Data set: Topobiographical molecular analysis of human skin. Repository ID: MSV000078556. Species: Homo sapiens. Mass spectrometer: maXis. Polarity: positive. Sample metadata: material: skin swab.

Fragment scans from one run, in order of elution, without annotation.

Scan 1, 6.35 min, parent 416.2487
319.2812  100
320.2875  28
151.0932  18
163.0715  15
199.1705  12
133.0833  10
135.0867  9
266.1982  9
225.1186  9
105.0721  8
105.0305  8
178.0998  8
195.1352  8
201.1040  8
258.2400  8
279.1824  8
299.1906  7
395.7331  7
232.0879  7
254.1477  7
284.1937  7
373.9641  7
387.2465  7
401.2275  7
177.0848  7
109.0982  6
171.1562  6
413.3952  6

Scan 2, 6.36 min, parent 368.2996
106.0850  100
366.1371  68
307.2598  14
350.3000  13
345.2061  9
365.1367  9
327.1956  8
131.1057  6
244.0974  6
275.2035  5
329.1879  5
308.2672  5
107.0862  5
263.2354  5
328.1984  5
227.1273  4
98.9742  4
95.0850  4
164.0707  4
295.2559  4
304.1980  4
366.0405  4
189.1060  4
238.1822  4
89.0594  3
233.1585  3
243.1001  3
271.0764  3

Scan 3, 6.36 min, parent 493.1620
149.0586  100
145.0166  20
449.2947  20
179.0297  19
230.0542  19
346.7022  19
455.1843  19
106.0384  18
322.1146  18
149.1104  17
150.0620  17
295.2115  17
301.1611  17
330.0270  17
400.0680  17
191.0714  16
195.1027  16
297.1344  16
395.7215  16
478.3255  16
149.9467  16
185.1138  16
273.1620  16
314.1678  16
403.2915  16
425.3325  16
465.1811  16
473.3366  16

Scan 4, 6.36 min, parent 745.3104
177.0909  100
201.1111  49
545.2341  37
105.0327  34
724.3588  28
111.0423  26
378.1982  26
202.1133  24
578.3054  24
377.1944  22
741.3906  21
623.3017  21
379.1999  21
178.0927  20
579.3032  20
742.3870  19
399.1782  16
129.0531  15
137.0953  15
530.2662  15
381.1591  14
390.2923  14
403.2144  14
724.4105  14
183.1031  14
401.2172  14
369.1485  13
402.2121  13

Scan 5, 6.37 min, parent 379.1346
177.0879  100
178.0918  56
317.1318  54
363.3070  52
320.1383  43
201.1057  37
318.1271  37
376.2284  37
251.1332  34
123.1152  32
229.0902  30
276.1045  30
284.1101  30
377.2482  30
97.9680  29
123.0116  29
183.0987  29
335.1138  29
377.1913  29
105.0009  28
106.0363  27
259.1067  27
355.2277  27
364.2815  27
158.9593  25
159.0295  25
239.0605  25
111.0465  24

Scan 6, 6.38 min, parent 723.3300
177.0897  100
377.1960  53
401.2161  49
577.2991  46
201.1110  46
105.0325  30
111.0421  20
578.3032  13
378.1956  12
178.0932  12
705.3485  12
402.2170  11
101.0581  11
379.1502  11
601.3198  9
129.0544  8
529.2618  8
365.1328  7
202.1148  6
595.3105  6
395.2077  5
530.2729  5
273.1670  5
183.1004  4
123.0416  4
579.3058  4
602.3217  4
366.1343  4

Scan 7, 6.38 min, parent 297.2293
183.1362  100
251.2354  83
169.1559  26
184.1396  24
279.2303  20
177.0883  19
233.2263  12
135.1142  12
153.1270  11
280.2309  11
252.2393  10
261.2199  10
97.1001  10
123.1144  10
137.1331  9
149.1274  9
275.2496  9
105.0322  9
124.1188  7
139.1080  7
151.1322  7
257.2469  6
173.0656  6
149.0934  6
154.0917  6
163.1422  5
257.1742  5
109.1010  5

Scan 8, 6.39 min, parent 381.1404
379.1505  100
257.0685  10
275.0748  10
177.0890  8
105.0316  7
201.1128  6
172.1306  5
135.0476  4
379.2579  4
155.1127  4
145.0238  4
166.9995  4
221.0463  4
331.2164  4
378.3215  4
378.9623  4
163.0155  3
178.1052  3
240.0575  3
321.1377  3
345.2933  3
360.7045  3
363.3027  3
367.2740  3
131.0801  3
156.0426  3
214.1225  3
261.0594  3

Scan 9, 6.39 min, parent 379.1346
340.1515  100
105.0359  98
317.1306  82
320.1373  78
177.0903  75
141.0246  61
201.1126  53
376.2262  51
114.0520  49
224.9683  49
277.0998  49
337.9989  49
169.1957  47
207.1687  47
358.0737  47
163.1120  45
327.2267  45
199.1495  43
236.0789  43
338.0992  43
361.1729  43
361.2635  41
377.1968  41
121.0963  39
185.1138  39
285.1096  39
309.1174  39
324.1267  39

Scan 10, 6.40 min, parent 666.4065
184.0721  100
367.2443  54
124.9990  22
368.2484  22
365.1343  22
366.1330  9
163.0697  8
175.1089  7
339.1545  6
663.4710  6
139.0763  5
171.1302  5
309.1939  5
472.3000  5
577.7593  5
141.0882  5
166.0910  5
562.2099  5
309.1275  5
125.9973  5
185.0738  5
226.1654  5
251.0415  5
262.1202  5
664.3484  5
149.0544  4
150.0195  4
297.1649  4

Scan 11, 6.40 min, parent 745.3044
177.0910  100
241.2014  55
105.0313  49
578.2979  49
409.2500  45
377.1979  43
743.4341  42
111.0416  40
378.1916  39
415.2363  38
401.2116  35
495.2650  35
545.7759  33
129.0529  32
399.2488  32
545.2372  32
273.1718  31
338.1081  31
398.2148  31
470.1120  31
263.1480  30
570.4328  30
742.3810  30
142.9338  29
257.2408  29
303.2587  29
366.1657  29
369.1452  29

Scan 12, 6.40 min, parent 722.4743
379.1485  100
365.1342  39
705.4749  29
201.1126  25
380.1517  24
367.2458  22
177.0885  20
401.2176  19
105.0324  18
706.4751  13
366.1358  13
577.2993  12
376.2307  10
578.2997  10
705.3407  10
377.1906  10
163.0763  10
123.0455  9
146.0925  9
358.1673  9
353.2339  9
111.0408  8
368.2462  8
227.1315  8
247.2031  8
337.1022  7
381.1098  7
142.0557  7

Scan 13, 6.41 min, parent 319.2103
297.0587  100
151.0611  63
218.0389  44
165.1444  41
123.1107  39
275.2361  39
171.1016  38
178.0883  38
284.0160  38
95.0868  36
261.1008  36
111.0443  34
113.0963  34
166.9993  34
241.1181  34
307.9367  34
197.0031  33
299.2317  33
314.0547  31
145.0835  30
283.2608  30
316.2961  30
265.2434  28
247.2310  22

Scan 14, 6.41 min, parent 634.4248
617.4205  100
337.1003  96
618.4298  50
319.2224  42
338.1076  37
335.2539  32
177.1074  29
133.0832  25
297.1741  24
339.1624  24
573.3895  24
121.0633  23
151.1051  18
632.4235  18
122.0651  17
631.4094  17
111.0820  17
306.9815  17
335.1812  17
277.1955  16
377.1927  16
493.1347  16
109.1023  15
118.0785  15
227.1220  15
280.1459  15
291.2382  15
97.0726  15

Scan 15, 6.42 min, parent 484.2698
177.0898  100
349.1626  15
178.0929  14
105.0322  9
345.2247  8
467.2612  4
145.1209  4
163.1308  4
350.1669  3
346.2296  3
155.0693  3
273.1682  3
217.1053  2
255.1563  2
123.0420  2
179.0948  1
256.1604  1
106.0342  1
385.2886  1
111.0409  1
468.2634  1
149.0567  1

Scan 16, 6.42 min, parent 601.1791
365.1367  100
291.0767  96
349.1247  47
422.3566  43
251.0408  36
261.1090  30
221.1348  29
599.1550  28
440.3729  27
163.0713  26
292.0789  25
423.3602  24
585.4072  22
173.1230  18
227.1278  18
98.9780  18
350.1228  18
194.0875  17
398.1930  17
424.3774  17
149.0156  16
215.1360  16
179.0259  16
248.1425  16
263.0494  16
301.1295  16
415.2203  16
550.2068  16

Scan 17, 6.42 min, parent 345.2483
163.0730  100
129.0539  77
105.0318  48
164.0776  32
255.1936  31
111.0429  25
215.1273  15
327.2522  11
147.0647  9
201.1097  7
256.1953  7
106.0340  7
130.0549  6
113.1350  5
242.1782  5
309.2413  5
223.0815  5
161.0188  4
216.1271  4
197.1148  4
227.2000  4
270.2389  4
271.0206  4
307.0304  4
99.0512  4
101.0559  4
281.2419  4
95.0849  4

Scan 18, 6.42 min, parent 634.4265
617.4252  100
177.0878  43
177.1085  35
377.1969  35
133.0832  28
618.4339  26
337.1017  19
121.0618  18
291.2333  17
619.4343  16
339.1536  15
491.2826  13
335.2521  10
265.1659  10
378.2018  10
178.0954  9
299.1826  9
337.2336  9
365.1367  9
319.2174  9
241.1521  8
320.7492  8
105.0342  7
175.1510  7
478.2773  7
122.0670  7
147.0731  7
221.1379  7

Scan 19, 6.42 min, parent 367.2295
365.1343  100
227.1298  4
345.2028  3
295.1844  3
348.2066  3
325.2298  3
123.1218  3
143.0718  3
303.2726  2
345.1748  2
347.8987  2
105.0324  2
131.0823  2
169.1050  2
91.0554  2
285.2773  2
308.0066  2
236.1307  2
277.0036  2
349.2484  2
207.0655  2
233.1796  2
257.2027  2
262.1139  2
243.0999  2
255.1114  2
327.1959  2
365.0491  2

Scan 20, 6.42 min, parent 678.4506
365.1333  100
337.1015  65
367.2430  19
366.1387  18
661.4530  9
338.1067  8
168.1060  6
662.4590  6
481.2228  6
121.1006  6
367.1390  6
149.0579  5
184.0689  5
493.3248  5
118.0742  4
120.0897  4
149.0947  4
159.1147  4
659.4572  4
485.2419  4
105.0344  4
264.8311  4
309.1871  4
426.1896  4
443.3553  4
177.0986  3
211.1450  3
255.1534  3

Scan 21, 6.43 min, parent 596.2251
163.0725  100
291.0789  84
149.0580  58
341.0992  56
105.0298  48
349.1168  41
251.0493  40
177.0888  40
208.1483  31
150.0603  27
509.2773  27
118.0418  27
292.0850  24
193.0819  23
331.1727  22
337.2460  21
575.3964  21
279.1976  21
263.0443  19
203.0400  18
207.1313  18
273.1606  18
293.2130  18
325.2119  18
337.1037  18
123.0411  18
178.0918  18
209.1190  18

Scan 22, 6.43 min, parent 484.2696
177.0896  100
349.1616  27
105.0323  11
178.0919  10
345.2256  9
350.1683  6
467.2641  6
123.0432  5
255.1588  5
155.0680  4
346.2281  4
273.1707  3
163.1292  3
145.1196  3
256.1594  2
468.2669  2
359.2055  2
106.0357  2
133.0854  2
146.1199  2
179.0980  2
167.0971  2
283.1724  2
157.0844  2
411.1993  2
451.3282  2
482.2184  1
165.0873  1

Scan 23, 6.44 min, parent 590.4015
573.3953  100
133.0839  35
574.4028  33
447.2564  25
335.2536  17
359.2098  16
291.2267  15
448.2628  14
145.0956  13
265.1629  12
221.1392  12
309.1894  11
121.0646  10
317.1986  10
317.2489  10
575.4073  9
129.0869  9
118.0829  8
353.2197  8
135.0829  8
179.1414  8
144.1034  7
171.1043  7
199.1242  7
247.1971  7
419.7051  7
162.1030  7
178.1184  7

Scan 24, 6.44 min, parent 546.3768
529.3723  100
530.3730  43
403.2266  33
133.0854  29
291.2274  20
247.2071  17
221.1386  11
335.2487  11
337.0990  11
121.0602  10
219.1409  9
336.2575  9
245.1369  8
531.3812  8
199.1410  8
513.4100  8
143.1099  8
175.1459  7
524.5881  7
135.0853  7
177.1090  7
208.0223  7
338.1048  7
105.0702  6
117.0694  6
229.1353  6
359.1978  6
366.1356  6

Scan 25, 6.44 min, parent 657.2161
105.0329  100
177.0887  79
106.0366  34
163.0732  34
111.0444  33
641.4727  33
655.3898  31
655.4399  23
176.1392  23
98.1038  22
199.1214  22
248.1677  20
353.2668  20
428.7342  20
642.4949  20
91.0669  19
459.2057  19
655.3008  19
193.0331  18
221.1408  18
277.0832  18
297.2063  18
309.1924  18
317.1703  18
323.1895  18
339.1621  18
427.2700  18
91.0517  17

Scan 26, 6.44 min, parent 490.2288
392.7472  100
488.2248  83
177.0890  73
232.1244  65
155.0981  63
332.1794  63
334.0882  63
341.2413  63
411.3275  63
105.0702  60
137.1326  60
211.0527  60
293.2063  60
384.2260  60
475.3308  60
123.0380  58
149.0933  58
221.1349  58
314.0575  58
317.2553  58
401.1742  55
149.0594  53
171.0783  53
265.1569  53
271.2106  53
408.3338  53
425.1766  53
484.3666  53

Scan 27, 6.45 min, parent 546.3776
529.3713  100
403.2301  38
530.3713  31
337.1005  21
133.0829  20
177.1102  15
291.2249  12
335.2544  10
209.1127  9
273.2180  7
338.1033  7
121.0629  6
221.1423  6
233.0737  6
183.1189  5
211.1291  5
255.1580  4
208.1455  4
182.1072  4
189.0458  4
193.1014  4
149.0957  4
213.2215  4
215.0689  4
273.2476  4
352.2994  4
415.2608  4
451.3152  4

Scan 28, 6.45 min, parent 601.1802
365.1321  100
105.0321  32
261.1061  31
117.0890  27
106.0342  22
221.1319  22
291.0777  21
301.1381  21
337.0964  20
415.2527  19
263.0449  19
597.8964  19
593.9154  17
594.4101  17
599.1479  17
219.1790  16
111.0443  15
155.1101  15
163.0733  15
194.0952  15
301.1804  15
366.1374  15
439.8250  15
153.0740  14
232.1303  14
233.0799  14
260.0996  13
291.1162  13

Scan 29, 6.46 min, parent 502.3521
485.3458  100
359.2033  45
486.3498  21
291.2313  20
177.1092  17
133.0836  12
165.0886  10
335.2532  9
336.2620  8
119.0809  8
209.1125  7
315.1816  6
487.3486  6
245.2042  6
500.4007  5
499.3753  5
130.0804  5
247.2011  5
337.0976  5
93.0679  5
191.1290  5
265.1616  5
360.2075  5
436.1219  5
163.0749  5
235.1297  5
308.0903  5
91.0497  4

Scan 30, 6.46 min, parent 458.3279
315.1772  100
441.3171  53
316.1786  21
201.1114  15
363.3129  11
442.3200  11
209.1148  10
133.0848  10
291.2313  9
121.0635  9
227.1277  8
177.1126  8
313.2360  8
118.0764  7
456.2662  7
119.0874  7
364.3177  7
335.2646  6
443.3217  6
362.1291  5
375.2840  5
317.1844  5
419.1796  5
441.2563  5
95.0888  5
165.0984  5
267.1462  5
314.2353  5

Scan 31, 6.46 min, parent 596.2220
163.0730  100
149.0583  66
105.0330  60
341.0988  46
193.0848  38
342.1046  18
221.1182  18
106.0347  14
399.1423  13
164.0763  13
194.0866  13
369.1278  8
150.0626  8
365.1319  7
275.1735  6
400.1491  6
413.1621  6
337.1073  6
124.0788  5
370.1343  5
183.9901  5
213.0531  5
274.1817  4
140.0746  4
151.1443  4
283.1578  4
580.3945  4
210.1165  4

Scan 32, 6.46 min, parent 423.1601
177.0872  100
420.2802  88
107.0829  61
421.2866  57
407.3429  54
365.1374  41
131.1051  38
309.0752  36
325.2585  35
161.1273  34
283.0954  34
105.0704  32
293.1721  32
143.0670  31
149.1321  31
175.1458  31
326.0929  31
171.1354  30
257.2505  30
257.2250  28
172.0078  27
261.1032  27
421.2255  27
121.0962  26
141.1686  26
155.0581  26
156.0698  26
233.2251  26

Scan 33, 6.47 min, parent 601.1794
365.1338  100
233.0764  58
261.1078  46
105.0320  29
163.0750  29
164.0769  20
149.0591  19
593.9057  17
165.0797  15
150.0585  15
335.1852  15
106.0342  14
366.1355  12
381.0991  10
583.4602  10
326.1735  10
211.1652  9
502.7887  9
559.3005  9
309.1940  9
408.7997  9
480.8111  9
327.2875  9
343.2640  9
420.3242  9
253.0996  8
259.0969  8
310.0826  8

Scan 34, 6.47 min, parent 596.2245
163.0739  100
149.0580  43
105.0317  31
341.1004  29
193.0846  27
221.1155  18
369.1316  7
106.0349  7
164.0764  7
342.0999  7
150.0604  6
399.1448  5
211.0893  5
165.0776  4
222.1169  3
577.2960  3
194.0879  3
177.0876  2
149.0212  2
401.2203  2
344.1044  2
415.2387  2
163.1313  2
91.0516  2
301.1413  2
111.0414  2
154.8502  2
233.0733  2

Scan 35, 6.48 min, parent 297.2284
233.2257  100
261.2208  38
279.2304  35
167.1405  32
147.1141  31
135.1166  29
149.1309  28
177.0885  22
121.0987  21
109.1005  18
137.1317  17
243.2134  16
257.2449  16
91.0535  14
149.0932  14
234.2325  14
135.0775  14
95.0810  13
107.0823  13
123.1162  13
168.1451  12
263.2320  12
258.2454  11
123.0776  10
125.1374  10
280.2371  10
160.0867  9
155.1041  9

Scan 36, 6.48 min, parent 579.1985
163.0743  100
149.0587  71
193.0833  52
105.0319  51
164.0769  27
194.0818  12
341.1015  11
337.0997  10
107.0377  8
266.1592  8
365.1358  7
571.8932  7
221.1165  7
364.7766  7
481.2965  7
576.4274  7
577.3278  6
121.0984  6
400.1432  6
199.1241  6
543.3867  6
254.1402  5
265.1595  5
298.1700  5
524.3374  5
296.1925  5
262.1493  5
281.0985  5

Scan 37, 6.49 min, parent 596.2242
163.0735  100
149.0579  67
105.0320  65
341.0998  62
193.0833  42
221.1163  25
164.0762  14
369.1324  12
150.0617  12
399.1411  10
370.1349  8
194.0885  7
106.0344  7
342.1033  7
400.1485  6
343.1215  4
177.0900  3
165.0778  3
413.1486  3
321.1004  3
124.0744  3
211.0959  3
439.2330  3
473.2771  2
223.1282  2
371.1358  2
198.0174  2
322.1429  2

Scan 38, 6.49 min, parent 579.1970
149.0580  100
163.0735  88
193.0836  59
105.0322  49
164.0759  16
221.1176  16
150.0592  13
337.1065  12
265.1632  10
571.9037  9
399.1393  8
576.4214  8
149.0228  8
194.0884  8
572.3975  8
577.4160  8
341.0934  7
133.0826  6
177.1105  6
191.0850  6
525.2446  6
201.1491  5
292.1716  5
480.7957  5
199.1184  5
145.0619  5
249.0296  5
155.0952  5

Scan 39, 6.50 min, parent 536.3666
527.8757  100
263.1416  53
528.3708  51
521.3518  50
439.2455  45
528.8950  44
166.0885  41
199.1437  38
239.1170  38
315.2009  38
383.2132  38
402.2059  38
105.0354  36
146.0886  36
171.0990  36
261.1105  36
391.7643  36
421.2254  36
534.8420  36
265.1385  35
331.2197  35
338.2252  35
410.6992  35
515.8135  35
233.0726  33
267.1624  33
345.2449  33
436.7947  33

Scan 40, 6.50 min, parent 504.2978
407.3346  100
408.3382  35
424.3574  24
485.3467  22
243.1472  14
502.3816  11
406.2375  10
177.1103  9
257.2426  9
425.3630  8
397.2402  7
133.0871  7
406.2672  7
414.7579  7
444.2557  7
199.1230  6
333.2454  6
213.2239  6
259.1673  6
317.1240  6
486.3435  6
179.1307  6
201.1576  6
217.1410  6
265.1578  6
397.2017  6
426.3682  6
487.3437  6

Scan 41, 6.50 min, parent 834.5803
831.3934  100
487.2420  82
494.9997  75
531.2467  68
221.1385  66
817.5872  64
409.2701  61
133.0819  59
177.1167  59
832.6055  59
111.0457  57
283.1522  57
117.0718  55
377.1889  55
484.2350  55
723.3560  55
773.8398  55
117.0868  52
205.0990  52
526.0368  52
558.2712  52
818.5854  52
142.0723  50
179.1014  50
245.1404  50
249.1143  50
269.1223  50
375.2146  50

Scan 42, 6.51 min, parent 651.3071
337.1024  100
338.1060  26
221.1329  10
133.0820  9
105.0322  8
184.1114  7
211.2056  7
632.3776  6
229.1320  6
373.7294  6
211.0929  5
351.1285  5
367.2583  5
648.9426  5
197.9166  5
222.1381  5
111.0442  5
113.1344  5
129.0484  5
163.0712  5
341.2175  5
378.1934  5
403.8542  5
175.1309  5
178.0944  5
181.1131  5
458.2173  5
631.3558  5

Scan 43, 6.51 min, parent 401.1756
399.3048  100
163.0756  52
280.1991  25
309.0857  24
97.0295  23
267.2273  23
293.2809  23
352.1836  23
399.0700  23
215.0163  22
255.1914  22
133.9913  21
176.0942  21
177.0955  21
212.0530  21
238.1328  21
336.1660  21
341.2079  21
383.2675  21
129.0506  20
209.1907  20
347.3091  20
359.2103  20
219.2113  19
259.1256  19
271.0695  19
307.2637  19
105.0323  18

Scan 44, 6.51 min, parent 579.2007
149.0581  100
163.0735  90
105.0314  59
193.0835  37
164.0763  17
221.1138  17
341.1002  17
399.1387  13
150.0603  12
365.1422  10
325.2332  10
571.8953  10
222.1212  10
576.4235  9
219.1200  8
480.8007  8
369.1314  8
572.4017  8
577.3509  7
560.8058  6
338.1019  6
400.1454  6
321.2442  6
111.0421  5
564.3851  5
527.8622  5
144.0722  5
194.0858  5

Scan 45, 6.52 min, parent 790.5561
773.5612  100
283.1555  88
146.1126  85
395.6973  85
774.5630  82
193.0715  79
352.2097  79
133.0865  76
163.0771  76
303.1894  76
345.1598  76
556.9846  76
142.0889  74
256.1610  74
738.3999  74
766.9032  74
339.2386  71
101.0257  68
265.1623  68
281.1817  68
473.2078  68
585.8780  68
106.0321  65
236.1091  65
244.0660  65
293.2060  65
436.2463  65
521.7635  65

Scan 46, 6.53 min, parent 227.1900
191.1768  100
135.1159  65
125.0944  47
153.1259  46
109.1001  44
139.1111  35
192.1801  32
209.1881  31
111.1161  24
157.1216  22
107.0830  21
149.0560  20
111.0799  19
95.0840  18
121.1015  18
127.1098  18
123.1142  17
149.1295  16
115.0762  15
105.0329  15
225.0904  14
125.1307  14
97.0602  13
140.1116  13
97.1006  12
167.1423  12
84.0892  9
116.0779  9

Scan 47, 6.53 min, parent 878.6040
861.6091  100
864.6431  80
265.1589  74
572.9095  74
862.6224  74
361.2518  65
773.4471  65
863.6059  61
296.1685  59
416.2538  59
109.0982  54
225.1052  54
233.1734  54
647.3026  54
672.8204  54
831.9395  54
97.0609  52
132.1108  52
145.0978  52
309.1829  52
716.4639  52
161.1121  50
221.1357  50
281.1785  50
173.0079  48
177.1405  48
209.0873  48
403.1993  48

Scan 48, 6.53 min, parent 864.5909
847.5974  100
861.6138  88
309.1919  86
862.6245  78
525.0842  71
271.2595  67
221.1390  57
252.1768  55
272.2677  53
334.9279  53
848.5913  53
133.0848  51
175.0957  51
518.5851  51
723.2971  51
134.0880  49
177.1114  49
681.8027  49
129.0710  47
143.0836  47
175.1299  47
243.1506  47
576.4125  47
584.0173  47
712.3933  47
121.0983  45
181.1078  45
306.0835  45

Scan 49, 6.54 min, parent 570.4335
553.4235  100
554.4354  61
221.1344  54
133.0820  41
568.4374  41
177.1096  40
189.0389  39
337.1277  27
371.2218  26
255.2630  25
315.2849  25
551.4105  24
116.0543  23
131.1210  23
144.0842  22
477.4297  22
164.0323  21
233.0662  21
287.1541  21
325.1688  21
365.2760  21
134.0857  20
309.1625  20
313.2036  20
327.1996  20
492.1331  20
127.1493  19
150.0610  19

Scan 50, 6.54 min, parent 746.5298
483.3643  100
190.1133  56
729.5399  56
730.5475  50
265.1602  44
505.3552  40
338.1118  35
221.1392  30
415.2496  30
731.5549  29
744.5381  29
124.0810  28
163.0776  28
365.1349  28
429.1497  28
157.1246  27
184.2113  27
217.1029  27
101.0937  26
197.0171  26
621.7625  26
271.1777  25
585.2287  25
587.3228  25
604.2831  25
171.1094  24
227.2371  24
294.1839  24

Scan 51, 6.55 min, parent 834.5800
818.5919  100
817.5880  85
133.0850  68
177.1081  49
221.1347  49
309.1873  42
519.2874  42
832.5569  40
148.0851  38
185.1342  38
832.4679  35
108.0831  33
185.0894  33
428.1504  33
819.5978  33
187.1263  32
281.1087  32
672.4289  32
674.6218  32
832.3817  32
101.0978  31
161.1108  31
284.1737  31
533.5970  31
630.3989  31
115.0725  30
141.0670  30
175.1485  30
